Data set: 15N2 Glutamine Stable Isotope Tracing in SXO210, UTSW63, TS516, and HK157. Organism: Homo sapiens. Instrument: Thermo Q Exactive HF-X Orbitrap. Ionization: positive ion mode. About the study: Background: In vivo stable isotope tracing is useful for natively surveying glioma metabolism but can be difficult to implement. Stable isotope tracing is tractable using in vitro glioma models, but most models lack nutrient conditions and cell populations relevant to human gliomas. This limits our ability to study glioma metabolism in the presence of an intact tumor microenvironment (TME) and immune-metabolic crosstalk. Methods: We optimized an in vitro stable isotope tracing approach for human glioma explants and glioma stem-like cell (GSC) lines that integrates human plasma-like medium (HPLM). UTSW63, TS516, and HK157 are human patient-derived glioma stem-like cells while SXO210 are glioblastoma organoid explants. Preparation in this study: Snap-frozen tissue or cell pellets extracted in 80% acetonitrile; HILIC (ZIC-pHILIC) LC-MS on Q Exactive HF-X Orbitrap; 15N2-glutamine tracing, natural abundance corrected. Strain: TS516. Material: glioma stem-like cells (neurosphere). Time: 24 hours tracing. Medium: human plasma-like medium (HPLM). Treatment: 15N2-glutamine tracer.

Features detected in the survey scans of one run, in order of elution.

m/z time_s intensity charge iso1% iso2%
125.071 504 5.9e4 - - -
97.028 504 5.6e4 - - -
212.021 504 4.2e4 - - -
545.999 504 3.6e4 - - -
549.050 504 3.5e4 - - -
231.096 505 2.6e5 - - -
464.080 505 1.5e5 - - -
334.024 505 1.2e5 - - -
349.000 505 1.2e5 - - -
156.026 505 1.1e5 - - -
371.980 505 9.5e4 - - -
349.998 505 7.7e4 - - -
347.166 505 7.6e4 - - -
200.987 505 5.8e4 - - -
113.047 505 4.4e4 - - -
174.033 505 3.9e4 - - -
465.077 507 7.9e4 - - -
486.062 507 7.5e4 - - -
568.183 507 7.1e4 - - -
184.079 507 5.0e4 - - -
316.068 507 4.4e4 - - -
638.125 507 3.9e4 - - -
200.058 507 2.8e4 - - -
112.050 508 2.7e5 - - -
293.097 508 1.7e5 - - -
331.053 508 1.1e5 - - -
508.043 508 8.9e4 - - -
304.099 508 6.2e4 - - -
328.124 508 4.9e4 - - -
153.063 508 4.6e4 - - -
75.055 509 4.8e5 - - -
368.999 509 3.3e5 1 15 -
316.082 509 1.9e5 - - -
285.118 509 1.9e5 - - -
372.070 509 1.8e5 1 16 -
375.007 509 1.8e5 - - -
246.155 509 1.5e5 - - -
159.087 509 1.5e5 - - -
661.079 509 1.0e5 - - -
120.065 509 9.7e4 - - -
278.112 509 7.2e4 - - -
335.037 509 6.9e4 - - -
305.016 509 6.5e4 - - -
683.061 509 6.0e4 - - -
337.048 509 4.2e4 - - -
100.039 509 4.0e4 - - -
98.919 509 3.9e4 - - -
275.134 509 3.8e4 - - -
156.113 509 3.7e4 - - -
273.118 509 3.0e4 - - -
144.927 510 3.0e5 - - -
390.981 510 1.7e5 - - -
160.901 510 1.6e5 - - -
104.109 510 1.5e5 - - -
315.066 510 1.2e5 - - -
96.921 510 1.1e5 - - -
282.117 510 1.0e5 - - -
287.054 510 7.2e4 - - -
292.101 510 7.0e4 - - -
276.995 510 6.9e4 - - -
304.898 510 5.9e4 - - -
412.963 510 5.3e4 - - -
292.969 510 4.9e4 - - -
349.006 510 4.8e4 - - -
328.080 510 4.7e4 - - -
372.100 510 4.5e4 - - -
218.149 510 4.3e4 - - -
390.081 510 4.2e4 - - -
228.195 510 3.5e4 - - -
128.953 511 2.7e5 - - -
78.955 511 1.6e5 - - -
310.112 511 1.2e5 - - -
217.081 511 1.0e5 - - -
81.033 511 7.2e4 - - -
112.895 511 7.1e4 - - -
346.019 511 6.2e4 - - -
289.160 511 5.4e4 - - -
338.882 511 5.2e4 - - -
82.945 511 4.4e4 - - -
349.054 511 4.3e4 - - -
322.909 511 4.1e4 - - -
398.849 511 3.7e4 - - -
255.037 511 3.3e4 - - -
368.001 511 3.1e4 - - -
250.024 511 3.1e4 - - -
80.948 512 1.5e5 - - -
94.929 512 1.0e5 - - -
320.872 512 5.0e4 - - -
293.083 512 4.1e4 - - -
189.086 512 3.3e4 - - -
122.107 514 7.4e4 - - -
104.992 514 6.3e4 - - -
122.077 514 5.1e4 - - -
223.945 515 1.7e5 - - -
494.044 515 1.5e5 - - -
262.150 515 1.0e5 - - -
279.941 515 7.4e4 - - -
124.937 515 5.4e4 - - -
332.191 515 5.0e4 - - -
516.025 515 4.4e4 - - -
361.932 515 4.2e4 - - -
338.340 515 3.7e4 - - -
228.026 516 5.5e5 1 7 -
213.049 516 4.9e5 1 10 -
191.067 516 3.1e5 - - -
472.062 516 2.3e5 1 16 -
229.023 516 1.8e5 - - -
207.971 516 1.6e5 - - -
219.097 516 1.0e5 - - -
239.919 516 7.1e4 - - -
261.155 516 5.8e4 - - -
730.234 516 5.8e4 1 61 -
339.949 516 4.9e4 - - -
172.060 516 4.5e4 - - -
82.052 516 4.2e4 - - -
278.986 516 3.9e4 - - -
390.989 516 3.9e4 - - -
234.144 516 3.9e4 - - -
746.207 516 3.9e4 - - -
467.943 516 3.2e4 - - -
249.107 516 2.9e4 - - -
327.008 517 3.2e5 - - -
120.966 517 2.2e5 - - -
364.964 517 1.8e5 - - -
260.052 517 1.5e5 - - -
217.937 517 1.3e5 - - -
241.030 517 1.1e5 - - -
369.007 517 1.0e5 - - -
205.034 517 1.0e5 - - -
466.018 517 1.0e5 - - -
342.982 517 1.0e5 - - -
424.062 517 7.8e4 - - -
468.026 517 7.2e4 - - -
203.962 517 6.1e4 - - -
490.948 517 5.9e4 - - -
450.955 517 5.0e4 - - -
573.963 517 4.6e4 - - -
484.939 517 4.3e4 - - -
506.921 517 4.1e4 - - -
542.065 517 3.9e4 - - -
263.012 517 3.4e4 - - -
75.055 518 4.7e5 - - -
305.026 518 4.4e5 - - -
271.102 518 2.1e5 - - -
364.993 518 2.1e5 - - -
343.011 518 1.9e5 - - -
348.989 518 1.7e5 - - -
299.120 518 1.7e5 - - -
468.965 518 1.1e5 - - -
446.983 518 9.1e4 - - -
488.001 518 8.6e4 - - -
282.034 518 7.9e4 - - -
386.974 518 7.7e4 - - -
259.128 518 6.5e4 - - -
345.958 518 6.5e4 - - -
257.958 518 6.3e4 - - -
509.983 518 6.0e4 - - -
363.968 518 5.7e4 - - -
380.938 518 5.3e4 - - -
446.044 518 4.9e4 - - -
380.966 518 4.9e4 - - -
181.980 518 4.3e4 - - -
139.111 518 4.2e4 - - -
323.976 518 4.0e4 - - -
166.086 518 3.5e4 - - -
158.081 518 2.8e4 - - -
136.061 519 2.7e5 - - -
315.093 519 2.2e5 - - -
91.054 519 1.8e5 - - -
241.985 519 1.2e5 - - -
278.135 519 8.1e4 - - -
263.967 519 8.1e4 - - -
319.160 519 5.3e4 - - -
303.176 519 4.8e4 - - -
402.948 519 4.7e4 - - -
379.941 519 4.5e4 - - -
351.060 519 3.6e4 - - -
341.017 519 2.8e4 - - -
88.050 520 1.6e5 - - -
142.030 520 6.9e4 - - -
97.076 520 3.2e4 - - -
322.076 520 3.1e4 - - -
75.055 522 4.0e5 - - -
384.113 522 2.0e5 - - -
261.050 522 8.2e4 - - -
422.125 522 6.2e4 - - -
487.026 522 4.6e4 - - -
252.072 522 3.6e4 - - -
438.098 522 3.2e4 - - -
124.999 522 2.9e4 - - -
346.008 523 3.3e5 1 13 -
239.069 523 2.6e5 - - -
251.090 523 2.3e5 - - -
220.003 523 1.5e5 - - -
277.024 523 1.5e5 - - -
374.038 523 9.1e4 - - -
218.124 523 8.9e4 - - -
290.144 523 8.2e4 - - -
599.092 523 8.1e4 - - -
367.990 523 6.0e4 - - -
